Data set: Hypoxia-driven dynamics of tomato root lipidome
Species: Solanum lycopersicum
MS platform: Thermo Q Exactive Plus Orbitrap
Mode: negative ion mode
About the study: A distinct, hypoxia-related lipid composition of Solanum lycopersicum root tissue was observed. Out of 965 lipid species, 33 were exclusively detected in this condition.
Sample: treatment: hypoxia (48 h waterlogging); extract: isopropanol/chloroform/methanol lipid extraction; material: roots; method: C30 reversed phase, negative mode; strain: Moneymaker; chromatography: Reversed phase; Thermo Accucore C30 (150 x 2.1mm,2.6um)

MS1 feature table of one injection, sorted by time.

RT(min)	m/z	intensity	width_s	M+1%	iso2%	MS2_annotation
24.34	885.683	6.9e5	7	60	19
24.35	873.683	8.0e5	7	61	20
24.38	854.665	8.6e5	7	52	17	C49H94NO8P [M-H]-
24.46	665.588	6.5e5	9	50	-
24.54	100.932	1.2e6	10	-	-
24.54	113.988	6.7e5	24	-	-
24.62	134.893	5.3e5	7	-	-
24.71	627.572	9.3e5	8	47	11
24.73	100.932	1.2e6	25	-	-
24.73	116.920	5.8e5	6	-	-
24.75	159.975	7.9e5	40	10	-
24.75	117.935	5.1e5	24	-	-
24.76	116.920	6.2e5	5	-	-
24.78	144.922	4.7e6	34	-	-
24.78	145.922	5.6e5	34	-	-
24.79	115.919	5.5e6	35	-	-
24.80	132.922	2.1e6	35	-	-
24.80	226.978	1.9e6	31	-	-
24.94	248.960	9.7e5	6	4	-
24.96	212.910	1.8e6	32	-	-
24.97	113.988	7.0e5	36	-	-
25.09	134.893	6.5e5	9	-	-
25.17	222.878	4.9e5	8	-	-
25.28	887.699	6.3e5	5	60	20
25.29	731.635	5.3e5	6	57	15
25.32	641.588	6.0e6	7	47	12
25.37	116.920	6.3e5	86	9	-
25.49	248.960	1.3e6	10	-	-
25.49	271.016	6.1e5	13	6	-
25.50	226.978	2.4e6	16	5	1
25.50	212.910	2.2e6	17	-	-
25.57	134.893	6.5e5	10	-	-
25.60	113.988	6.6e5	49	-	-
25.66	655.604	1.9e6	6	48	13
25.75	100.932	1.1e6	10	-	-
25.75	134.893	5.3e5	13	-	-
25.88	180.972	1.3e6	6	3	-
25.94	271.016	1.1e6	16	6	-
25.96	248.960	5.0e6	12	4	1
25.96	197.963	1.4e6	12	3	-
26.26	669.620	2.2e6	7	52	12
26.34	134.893	7.1e5	27	-	-
26.36	226.978	2.6e6	53	-	-
26.49	248.960	5.4e6	11	4	1
26.55	180.972	1.9e6	7	4	-
26.55	197.963	1.4e6	11	2	1
26.55	222.878	5.7e5	15	-	-
26.62	941.746	1.2e6	6	64	22
26.65	683.635	1.0e6	6	47	13
26.74	134.893	6.9e5	12	-	-
26.79	197.963	8.6e5	8	2	-
26.87	941.746	5.5e5	4	64	19
26.96	134.893	7.0e5	15	-	-
26.99	697.651	4.5e6	6	49	13
27.03	955.761	6.7e5	7	69	24
27.05	180.972	7.2e5	7	4	-
27.05	222.878	4.9e5	27	-	-
27.13	943.761	9.7e5	4	66	23
27.27	248.960	7.4e6	8	4	-
27.27	197.963	1.4e6	10	-	-
27.30	271.016	1.4e6	14	6	-
27.32	711.667	1.3e6	7	52	13
27.38	969.777	1.0e6	5	68	23
27.47	957.777	6.3e5	5	65	22
27.47	134.893	5.6e5	23	-	-
27.57	248.960	7.9e6	19	4	-
27.57	969.777	5.4e5	6	68	21
27.62	725.682	2.5e6	5	55	15
27.67	280.898	5.6e5	17	-	-
27.79	971.792	7.4e5	5	61	27
27.89	739.698	1.0e6	6	58	18
27.95	100.932	9.0e5	66	-	-
27.95	113.988	7.0e5	130	-	-
27.95	134.893	5.9e5	12	-	-
28.13	753.713	1.1e6	7	55	17
28.17	212.910	2.7e6	149	-	-
28.19	134.893	5.9e5	15	-	-
28.24	180.972	5.3e5	16	6	-
28.24	222.878	5.1e5	65	-	-
28.27	294.950	8.8e5	67	12	3
28.27	280.898	5.4e5	81	-	-
28.56	134.893	5.6e5	24	-	-
28.63	100.932	7.8e5	13	-	-
28.74	271.016	2.5e6	632	6	-
28.76	100.932	7.1e5	23	-	-
28.79	795.760	4.9e5	6	50	16
28.81	197.963	2.1e6	26	-	-
28.97	134.893	5.5e5	18	-	-
29.13	134.893	5.7e5	15	-	-
29.16	100.932	6.4e5	5	-	-
29.30	134.893	6.5e5	14	-	-
29.32	113.988	6.7e5	108	-	-
29.32	100.932	6.0e5	9	-	-
29.64	100.932	5.8e5	17	-	-
29.84	134.893	7.3e5	54	-	-
29.84	100.932	5.9e5	11	-	-
29.97	100.932	5.1e5	8	-	-
30.11	209.849	6.4e5	159	-	-
30.11	100.932	5.1e5	38	-	-
30.14	206.850	5.7e5	176	-	-
30.21	212.849	8.9e5	180	-	-
30.24	210.848	6.4e5	160	-	-
30.36	134.893	5.3e5	24	-	-
30.36	208.848	5.2e5	166	-	-
30.60	115.919	2.0e6	22	-	-
30.66	199.804	9.8e5	86	3	19
30.68	195.810	1.5e6	88	-	-
30.70	197.807	2.0e6	88	-	-
30.98	100.932	5.5e5	27	-	-
31.01	113.988	6.4e5	13	-	-
31.22	226.978	5.4e6	634	-	-
31.22	113.988	6.9e5	19	-	-
31.22	100.932	5.9e5	20	-	-
31.31	290.866	5.5e5	598	-	-
31.43	113.988	6.9e5	8	-	-
31.97	100.932	6.0e5	26	-	-
32.22	100.932	5.4e5	12	-	-
32.41	113.988	7.6e5	84	-	-
32.43	100.932	6.5e5	11	-	-
32.58	100.932	5.9e5	13	-	-
32.82	100.932	6.3e5	9	-	-
33.01	113.988	7.3e5	9	-	-
33.05	100.932	6.0e5	11	-	-
33.31	100.932	5.7e5	6	-	-
33.37	113.988	7.9e5	28	-	-
33.37	100.932	6.0e5	8	-	-
33.79	100.932	6.1e5	20	-	-
33.92	113.988	8.0e5	29	-	-
33.94	100.932	5.5e5	5	-	-
33.98	100.932	6.1e5	9	-	-
34.33	100.932	6.4e5	20	-	-
34.50	113.988	7.4e5	32	-	-
34.82	100.932	5.9e5	6	-	-
34.92	113.988	7.6e5	9	-	-
35.16	100.932	5.9e5	27	-	-
35.46	100.932	6.0e5	13	-	-
35.73	100.932	6.3e5	8	-	-
36.11	113.988	7.7e5	66	-	-
36.11	100.932	6.1e5	11	-	-
36.29	113.988	7.5e5	9	-	-
36.38	100.932	6.0e5	20	-	-
36.73	113.988	7.9e5	60	-	-
36.91	100.932	5.9e5	6	-	-
37.08	100.932	6.3e5	13	-	-
37.22	100.932	6.0e5	14	-	-
37.40	100.932	5.6e5	5	-	-
37.47	100.932	5.2e5	3	-	-
37.64	113.988	8.1e5	7	-	-
37.64	100.932	6.3e5	13	-	-
37.76	113.988	7.7e5	8	-	-
37.78	112.984	3.6e7	797	2	-
37.78	100.932	5.8e5	11	-	-
37.90	113.988	7.3e5	4	-	-
37.96	113.988	7.4e5	9	-	-
38.14	113.988	7.5e5	5	-	-
38.21	113.987	7.2e5	4	-	-
38.21	100.932	5.9e5	25	-	-
38.26	384.935	6.2e5	419	8	-
38.32	113.988	7.6e5	10	-	-
38.34	231.931	5.4e5	42	-	-
38.37	100.932	1.7e6	6	-	-
38.37	236.930	7.8e5	8	3	-
38.37	233.930	5.0e5	9	-	-
38.40	180.972	1.9e6	7	3	-
38.40	316.948	5.3e5	6	-	-
38.45	117.927	1.6e6	8	9	-
38.48	116.927	1.4e7	22	0	3
38.48	132.922	5.5e6	113	-	-
38.48	100.932	3.3e6	13	-	-
38.48	117.935	1.2e6	21	-	-
38.48	160.917	1.2e6	16	1	3
38.48	114.933	6.5e5	11	-	-
38.50	222.878	1.1e6	22	2	-
38.50	219.878	6.7e5	23	3	63
38.50	133.922	6.3e5	60	-	-
38.50	216.879	6.1e5	20	-	-
38.50	274.896	4.9e5	11	-	-
38.53	258.901	2.6e6	18	-	-
38.53	220.877	7.6e5	20	-	-
38.53	113.925	7.4e5	13	-	-
38.53	259.901	5.5e5	20	7	-
38.53	134.893	5.0e5	20	-	-
38.60	115.919	1.5e7	49	-	-
38.60	144.922	1.5e7	111	-	-
38.60	200.858	1.2e6	20	-	-
38.60	114.933	5.7e5	24	-	-
38.66	142.928	7.8e5	32	-	-
38.67	100.932	3.1e6	12	-	-
38.67	149.936	1.0e6	40	-	-
38.85	100.932	2.4e6	4	-	-
38.90	100.932	2.5e6	8	-	-
38.90	113.925	6.1e5	10	-	-
39.03	100.932	2.8e6	11	-	-
39.09	113.925	5.9e5	17	-	-
39.22	100.932	2.4e6	10	-	-
39.31	149.936	9.8e5	22	-	-
39.31	142.928	6.7e5	11	-	-
39.53	100.932	2.4e6	5	-	-
39.55	113.925	6.2e5	23	-	-
39.62	100.932	2.4e6	4	-	-
39.69	100.932	2.2e6	4	-	-
39.82	100.932	2.6e6	5	-	-
39.82	113.925	5.9e5	8	-	-
39.87	116.927	6.2e6	23	-	-
39.89	142.928	6.5e5	32	-	-
39.90	100.932	2.5e6	9	-	-
40.02	113.925	6.1e5	17	-	-
40.06	100.932	2.6e6	15	-	-
40.24	113.925	5.1e5	4	-	-
40.32	100.932	2.5e6	13	-	-
40.39	113.925	5.8e5	10	-	-
40.48	113.925	5.4e5	3	-	-
40.52	100.932	2.4e6	4	-	-
40.55	116.927	6.2e6	50	0	7
40.55	113.925	5.7e5	7	-	-
40.60	142.928	6.8e5	41	-	-
40.65	113.925	5.6e5	4	-	-
40.72	142.928	6.7e5	20	-	-
40.74	100.932	2.5e6	5	-	-
40.75	113.925	5.7e5	14	-	-
